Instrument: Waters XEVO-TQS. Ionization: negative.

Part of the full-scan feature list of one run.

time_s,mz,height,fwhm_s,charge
281,432.495,3.0e6,18,-
281,412.461,3.0e6,33,-
281,175.194,2.7e6,39,-
281,412.845,2.2e6,14,-
283,287.075,2.1e6,24,-
283,209.117,1.9e6,24,-
285,274.722,2.9e6,12,-
285,449.008,2.2e6,29,-
285,155.672,2.2e6,55,-
288,370.090,6.3e6,16,-
288,550.456,3.7e6,39,-
288,628.222,3.4e6,75,-
288,313.893,2.3e6,20,-
288,412.589,2.3e6,53,-
288,295.268,2.1e6,14,-
288,274.914,2.0e6,41,-
288,288.867,1.9e6,18,-
290,372.586,5.5e6,12,-
290,509.813,2.1e6,27,-
290,140.823,2.0e6,16,-
292,286.307,3.9e6,33,-
292,286.435,2.9e6,27,-
292,286.371,2.4e6,33,-
292,215.133,2.3e6,114,-
294,510.325,3.2e6,10,-
294,373.098,2.9e6,126,-
294,509.365,2.7e6,98,-
294,432.239,2.3e6,39,-
294,510.709,2.3e6,137,-
294,208.413,2.1e6,69,-
294,551.096,2.0e6,61,-
294,96.724,2.0e6,14,-
296,628.094,2.3e6,108,-
298,448.496,3.2e6,116,-
298,510.645,2.2e6,43,-
298,141.079,1.9e6,37,-
300,510.133,2.2e6,43,-
300,628.670,2.1e6,84,-
302,155.992,3.5e6,53,-
302,155.928,3.3e6,61,-
302,510.453,2.4e6,82,-
302,288.931,1.9e6,16,-
304,373.162,3.0e6,35,-
304,155.416,2.6e6,82,-
304,96.660,2.0e6,14,-
308,551.032,3.1e6,24,-
308,509.493,2.3e6,122,-
308,313.189,2.0e6,29,-
310,286.755,3.1e6,45,-
312,58.385,5.2e6,24,-
312,156.056,2.9e6,41,-
312,155.608,2.5e6,20,-
312,628.542,2.3e6,82,-
312,155.736,2.3e6,43,-
314,509.237,3.3e6,33,-
314,628.414,2.8e6,41,-
314,313.701,2.1e6,22,-
316,550.520,4.0e6,22,-
316,430.062,3.3e6,29,-
316,288.803,2.1e6,16,-
318,312.997,5.6e6,12,-
318,208.349,2.8e6,49,-
318,215.197,1.9e6,31,-
320,508.533,7.2e6,47,-
320,312.613,7.2e6,31,-
320,311.973,6.3e6,155,-
320,96.916,2.8e6,27,-
320,412.525,2.7e6,65,-
320,510.773,2.0e6,24,-
320,630.398,2.0e6,18,-
320,263.137,2.0e6,18,-
322,208.477,3.1e6,55,-
324,370.858,2.5e7,18,-
324,371.306,7.7e6,12,-
324,431.535,3.6e6,24,-
324,431.983,2.9e6,27,-
324,551.608,2.5e6,27,-
324,274.786,2.3e6,45,-
324,628.734,2.2e6,31,-
324,432.687,2.1e6,35,-
324,552.184,2.1e6,18,-
326,371.818,6.8e6,27,-
326,431.919,2.3e6,33,-
326,551.544,2.1e6,14,-
326,370.026,2.1e6,12,-
326,96.980,1.9e6,69,-
328,217.181,4.6e6,37,-
328,431.023,4.2e6,20,-
330,430.446,8.7e6,88,-
330,209.053,2.4e6,39,-
334,448.880,2.8e6,49,-
334,97.044,2.5e6,55,-
334,510.197,2.3e6,88,-
334,628.926,1.9e6,16,-
336,313.125,3.2e6,14,-
339,294.116,3.8e6,20,-
339,448.752,3.0e6,16,-
339,432.367,2.3e6,49,-
341,286.307,3.2e6,35,-
341,448.560,2.9e6,20,-
341,274.914,2.1e6,29,-
341,448.176,2.0e6,27,-
341,313.637,1.9e6,18,-
343,432.303,2.3e6,45,-
345,372.650,6.9e6,31,-
345,156.505,2.6e6,163,-
347,371.114,1.0e7,22,-
347,432.559,3.4e6,16,-
347,286.371,3.1e6,31,-
347,628.542,3.0e6,29,-
347,432.623,3.0e6,61,-
347,431.663,2.8e6,98,-
347,628.158,2.7e6,61,-
347,288.739,2.3e6,22,-
347,288.483,1.9e6,16,-
349,157.017,2.8e6,90,-
349,629.374,2.5e6,33,-
349,314.597,2.0e6,20,-
351,234.655,8.7e6,37,-
351,448.944,2.3e6,43,-
351,509.877,2.3e6,55,-
351,628.606,2.3e6,69,-
351,551.288,1.9e6,55,-
353,371.562,6.9e6,33,-
353,509.813,2.3e6,69,-
353,263.201,2.0e6,22,-
355,431.855,3.5e6,10,-
355,175.194,2.8e6,16,-
355,431.471,2.7e6,84,-
355,170.650,2.6e6,47,-
355,629.054,2.1e6,18,-
355,274.594,2.0e6,173,-
355,629.118,1.9e6,18,-
357,371.178,9.4e6,75,-
357,412.269,3.2e6,39,-
359,508.085,4.6e6,29,-
359,412.653,2.8e6,61,-
359,155.928,2.7e6,77,-
359,274.338,2.0e6,14,-
361,208.925,4.5e6,22,-
361,208.989,2.9e6,51,-
361,628.798,2.5e6,24,-
361,286.243,2.3e6,59,-
361,551.096,2.2e6,20,-
363,208.413,2.2e6,51,-
363,412.781,2.2e6,39,-
363,412.973,2.1e6,10,-
365,216.349,4.4e6,20,-
365,234.207,4.3e6,82,-
365,551.736,2.7e6,12,-
365,509.301,2.5e6,169,-
365,551.544,2.3e6,29,-
365,628.030,2.3e6,35,-
367,509.429,4.0e6,10,-
367,550.136,3.5e6,29,-
367,155.480,2.7e6,18,-
367,432.751,2.5e6,106,-
367,313.189,2.2e6,14,-
369,550.584,4.9e6,67,-
369,215.069,3.4e6,43,-
369,550.840,2.9e6,29,-
369,432.687,2.6e6,84,-
369,140.759,2.5e6,29,-
371,286.499,3.0e6,41,-
371,628.350,2.5e6,41,-
371,412.397,2.4e6,33,-
371,412.333,2.2e6,37,-
371,156.377,2.2e6,29,-
371,96.852,2.0e6,55,-
373,155.736,3.0e6,43,-
373,262.689,1.9e6,14,-
375,372.138,4.6e6,96,-
375,551.608,2.2e6,39,-
375,552.376,2.1e6,20,-
377,372.970,5.0e6,18,-
377,550.776,3.3e6,41,-
377,412.525,3.0e6,49,-
377,156.441,2.7e6,71,-
377,510.581,2.6e6,57,-
377,432.495,2.3e6,86,-
377,274.466,2.0e6,18,-
379,286.627,3.4e6,12,-
379,431.791,2.9e6,20,-
379,510.325,2.4e6,124,-
379,274.914,2.2e6,39,-
379,274.850,2.2e6,41,-
379,263.009,2.1e6,47,-
379,510.773,2.0e6,65,-
381,432.111,3.3e6,71,-
381,432.815,2.8e6,61,-
381,550.904,2.5e6,65,-
381,274.402,2.4e6,69,-
381,373.226,2.4e6,47,-
381,432.367,2.2e6,53,-
383,287.011,3.4e6,27,-
383,170.842,2.5e6,14,-
385,509.813,3.1e6,16,-
385,313.445,2.5e6,27,-
385,186.715,2.0e6,29,-
385,550.968,1.9e6,24,-
387,430.126,5.6e6,39,-
387,412.717,2.7e6,69,-
387,432.879,2.5e6,61,-
387,274.722,2.4e6,55,-
387,628.734,2.1e6,27,-
387,432.047,2.0e6,18,-
389,508.917,4.1e6,47,-
389,550.264,4.1e6,24,-
389,510.069,2.9e6,27,-
389,448.880,2.6e6,43,-
389,448.176,2.5e6,55,-
389,210.845,2.4e6,18,-
389,412.589,2.3e6,55,-
389,186.779,2.2e6,59,-
392,209.053,3.6e6,61,-
392,156.953,2.6e6,59,-
392,156.633,2.5e6,133,-
392,628.670,2.1e6,24,-
392,210.973,2.0e6,35,-
394,312.805,6.6e6,14,-
396,372.074,4.2e6,39,-
396,208.733,3.5e6,27,-
396,628.286,2.8e6,41,-
396,208.349,2.4e6,73,-
396,628.542,2.0e6,29,-
398,209.117,2.1e6,10,-
398,412.845,2.1e6,45,-
400,510.133,2.5e6,98,-
400,313.253,2.3e6,53,-
400,313.189,1.9e6,37,-
404,551.608,2.3e6,18,-
406,508.405,6.2e6,16,-
406,141.079,2.0e6,75,-
408,155.544,2.3e6,143,-
408,140.951,2.1e6,49,-
410,156.825,2.5e6,126,-
410,448.240,2.5e6,35,-
412,510.005,2.5e6,31,-
412,448.816,2.4e6,67,-
412,262.689,2.0e6,27,-
412,510.837,2.0e6,86,-
412,170.906,1.9e6,12,-
414,509.749,2.7e6,20,-
414,412.333,2.2e6,27,-
414,295.204,2.0e6,16,-
416,550.328,5.0e6,20,-
416,274.786,2.9e6,12,-
416,155.672,2.6e6,37,-
416,550.840,2.5e6,86,-
416,155.736,2.1e6,63,-
416,509.877,1.9e6,14,-
416,262.817,1.9e6,77,-
418,508.149,6.0e6,20,-
418,432.623,3.6e6,51,-
418,510.261,2.8e6,29,-
418,448.944,2.2e6,71,-
418,274.658,2.1e6,61,-
422,209.053,3.2e6,18,-
422,431.471,2.6e6,65,-
422,552.120,2.3e6,10,-
422,95.316,2.2e6,33,-
422,550.904,2.0e6,14,-
424,551.224,2.9e6,29,-
424,235.231,2.3e6,47,-
424,628.222,2.0e6,22,-
426,510.133,2.5e6,22,-
426,412.525,2.4e6,37,-
426,628.030,2.3e6,57,-
426,96.980,2.2e6,57,-
428,262.433,2.0e6,37,-
428,209.117,2.0e6,31,-
430,313.765,2.8e6,16,-
430,262.945,2.5e6,128,-
430,412.397,2.2e6,14,-
430,155.416,2.1e6,47,-
430,432.367,2.0e6,71,-
430,432.047,1.9e6,12,-
432,186.907,2.4e6,18,-
432,263.073,2.3e6,24,-
434,432.431,3.3e6,33,-
434,432.239,2.9e6,49,-
434,295.140,2.3e6,37,-
434,96.660,1.9e6,80,-
436,140.823,2.2e6,49,-
436,510.709,2.1e6,67,-
436,313.637,2.0e6,14,-
438,628.478,3.1e6,73,-
440,510.389,2.6e6,104,-
445,214.365,2.8e6,24,-
445,97.044,2.0e6,77,-
445,551.096,2.0e6,35,-
445,274.530,2.0e6,33,-
447,156.120,3.0e6,16,-
447,628.542,2.1e6,22,-
449,448.560,2.4e6,49,-
449,186.843,2.3e6,37,-
449,551.032,2.3e6,65,-
449,550.904,2.2e6,14,-
451,274.658,2.2e6,29,-
451,263.137,2.2e6,33,-
453,509.493,2.6e6,67,-
453,274.466,2.5e6,57,-
453,286.307,2.2e6,33,-
457,287.011,3.2e6,14,-
459,628.798,2.7e6,14,-
459,448.176,2.5e6,10,-
459,313.189,2.0e6,57,-
459,96.852,2.0e6,47,-
461,214.941,5.2e6,12,-
461,432.495,3.4e6,27,-
461,208.477,2.6e6,51,-
461,510.645,2.5e6,84,-
461,432.815,2.1e6,35,-
461,431.855,1.9e6,18,-
461,628.350,1.9e6,29,-
463,431.791,5.7e6,12,-
463,432.175,2.5e6,18,-
463,412.461,2.0e6,80,-
463,208.605,2.0e6,10,-
465,509.237,2.7e6,61,-
465,96.468,1.9e6,57,-
467,510.453,2.5e6,10,-
467,628.414,2.4e6,104,-
469,412.653,3.0e6,29,-
469,510.133,2.1e6,29,-
469,157.145,2.1e6,45,-
471,412.589,3.7e6,10,-
471,156.569,2.6e6,198,-
471,628.286,2.4e6,86,-
471,262.945,2.1e6,20,-
471,412.269,1.9e6,24,-
473,432.687,2.0e6,18,-
473,214.365,1.9e6,27,-
473,262.689,1.9e6,80,-
475,509.493,3.5e6,29,-
475,274.786,2.4e6,31,-
475,214.493,2.4e6,24,-
475,287.075,2.2e6,92,-
477,214.301,2.1e6,71,-
479,217.245,3.4e6,43,-
479,157.081,2.5e6,73,-
479,210.781,2.0e6,18,-
481,263.073,3.2e6,33,-
481,550.008,2.9e6,88,-
481,412.781,2.2e6,90,-
485,508.405,7.7e6,16,-
485,508.277,6.0e6,10,-
485,431.343,4.1e6,8,-
485,156.056,2.7e6,63,-
487,96.788,2.8e6,16,-
487,97.108,2.2e6,51,-
487,364.649,2.1e6,29,-
489,372.138,4.9e6,37,-
489,372.202,4.2e6,14,-
491,312.165,5.4e6,14,-
491,288.675,2.2e6,18,-
491,208.349,2.1e6,51,-
491,510.197,2.1e6,20,-
493,550.968,2.6e6,61,-
493,432.879,2.6e6,35,-
496,292.131,5.9e6,29,-
496,155.352,2.7e6,29,-
500,448.240,2.5e6,29,-
500,95.316,2.5e6,63,-
500,551.608,1.9e6,27,-
502,432.815,2.5e6,22,-
504,294.756,5.6e6,20,-
504,294.948,4.6e6,41,-
504,509.429,4.0e6,16,-
504,550.264,4.0e6,24,-
504,96.916,2.4e6,55,-
504,263.137,2.2e6,18,-
504,509.749,2.0e6,53,-
506,372.266,6.0e6,29,-
506,208.861,3.6e6,8,-
506,448.304,2.5e6,175,-
506,449.136,2.1e6,14,-
506,510.517,2.1e6,43,-
510,286.819,3.4e6,27,-
510,208.413,2.5e6,55,-
510,412.397,2.2e6,12,-
512,628.542,2.4e6,57,-
512,510.709,2.0e6,14,-
512,448.752,2.0e6,102,-
514,96.596,2.3e6,63,-
514,209.117,2.2e6,45,-
514,96.788,2.1e6,45,-
516,312.229,4.8e6,10,-
516,155.928,2.7e6,75,-
516,156.761,2.6e6,41,-
516,510.069,2.4e6,98,-
518,432.303,2.7e6,12,-
518,448.432,2.5e6,20,-
518,448.880,2.5e6,59,-
518,314.725,2.0e6,20,-
520,156.120,3.3e6,20,-
520,551.416,2.3e6,33,-
520,448.816,2.1e6,29,-
522,96.980,2.6e6,33,-
522,274.658,2.5e6,43,-
